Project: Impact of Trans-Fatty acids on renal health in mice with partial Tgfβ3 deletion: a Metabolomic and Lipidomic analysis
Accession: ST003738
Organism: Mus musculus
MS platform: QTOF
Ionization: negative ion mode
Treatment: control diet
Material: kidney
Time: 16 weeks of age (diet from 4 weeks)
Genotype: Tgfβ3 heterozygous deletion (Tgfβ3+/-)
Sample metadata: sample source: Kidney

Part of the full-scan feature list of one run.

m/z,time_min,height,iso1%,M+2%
610.369,2.68,1.0e3,-,-
530.305,2.70,1.8e3,-,-
166.995,2.70,1.4e3,-,-
685.253,2.71,3.5e3,58,-
606.320,2.71,3.1e3,30,-
1035.662,2.71,2.6e3,56,-
660.287,2.71,1.4e3,-,-
753.240,2.71,1.0e3,47,-
557.321,2.71,1.0e3,-,-
640.256,2.73,2.0e3,42,-
671.276,2.73,1.9e3,-,-
502.294,2.73,1.9e3,-,-
676.310,2.73,1.8e3,43,-
670.289,2.73,1.7e3,-,-
632.353,2.73,1.2e3,-,-
625.232,2.73,1.0e3,-,-
708.243,2.73,1.0e3,-,-
295.993,2.75,1.3e3,-,-
752.435,2.76,3.6e3,43,-
754.447,2.76,1.4e3,-,-
684.408,2.76,1.3e3,-,-
413.003,2.76,1.2e3,-,-
447.253,2.78,1.3e3,-,-
634.336,2.78,1.3e3,-,-
447.976,2.81,2.6e3,-,-
367.232,2.81,1.3e3,-,-
526.294,2.83,3.2e3,-,-
409.236,2.83,3.1e3,-,-
578.311,2.85,1.9e3,-,-
734.423,2.85,1.7e3,45,-
518.249,2.85,1.4e3,-,-
355.987,2.86,1.4e3,-,-
536.163,2.86,1.1e3,-,-
102.934,2.88,1.2e3,-,-
312.254,2.88,1.1e3,-,-
498.275,2.88,1.1e3,-,-
666.365,2.90,4.3e3,31,13
562.316,2.90,1.0e3,-,-
595.186,2.90,9.8e2,-,-
498.192,2.91,3.9e3,34,-
620.357,2.91,2.3e3,48,-
488.163,2.91,1.5e3,39,-
469.239,2.91,1.4e3,-,-
431.317,2.91,1.1e3,-,-
443.241,2.91,1.0e3,-,-
528.309,2.93,2.8e3,-,-
522.192,2.93,2.2e3,42,-
493.239,2.93,1.1e3,-,-
634.370,2.95,2.0e3,38,-
568.266,2.95,1.2e3,-,-
340.985,2.95,1.0e3,-,-
664.383,2.96,3.7e3,40,-
650.368,2.96,2.5e3,40,-
682.393,2.96,1.8e3,39,-
623.217,2.96,1.6e3,-,-
578.342,2.96,1.2e3,-,-
381.240,2.96,1.1e3,-,-
576.331,2.98,2.3e3,30,-
696.409,2.98,2.2e3,48,-
578.218,2.98,2.0e3,37,31
576.270,2.98,1.6e3,-,-
614.269,2.98,1.2e3,-,-
269.213,2.98,1.1e3,-,-
577.213,2.98,1.0e3,-,-
608.252,2.98,9.6e2,-,-
546.192,3.00,2.5e3,-,-
154.975,3.00,2.4e3,-,-
271.228,3.01,3.0e3,18,-
363.178,3.01,1.7e3,-,-
698.424,3.05,3.7e3,44,15
639.395,3.05,1.6e3,-,-
676.382,3.05,1.3e3,54,-
520.305,3.05,9.9e2,-,-
236.952,3.05,9.5e2,-,-
552.331,3.06,3.4e3,28,-
506.326,3.08,4.1e3,27,-
753.386,3.08,1.0e3,-,-
592.361,3.11,1.5e3,-,-
634.335,3.15,1.3e3,45,-
301.217,3.15,1.1e3,-,-
98.939,3.15,9.5e2,-,-
528.310,3.16,3.5e3,34,-
622.371,3.16,1.6e3,54,-
771.394,3.16,1.1e3,61,-
466.294,3.18,3.0e3,-,-
785.409,3.18,2.2e3,48,-
449.972,3.18,1.1e3,-,-
522.284,3.20,4.1e3,26,-
184.950,3.20,1.9e3,-,-
678.397,3.20,9.7e2,-,-
477.068,3.20,9.6e2,-,-
690.398,3.21,2.2e3,45,-
706.426,3.21,2.1e3,39,-
504.271,3.21,1.2e3,-,-
604.325,3.21,1.1e3,-,-
327.034,3.21,9.9e2,-,-
299.936,3.23,2.3e3,-,-
445.239,3.23,1.3e3,-,-
582.377,3.23,1.1e3,-,-
610.373,3.25,3.9e3,37,-
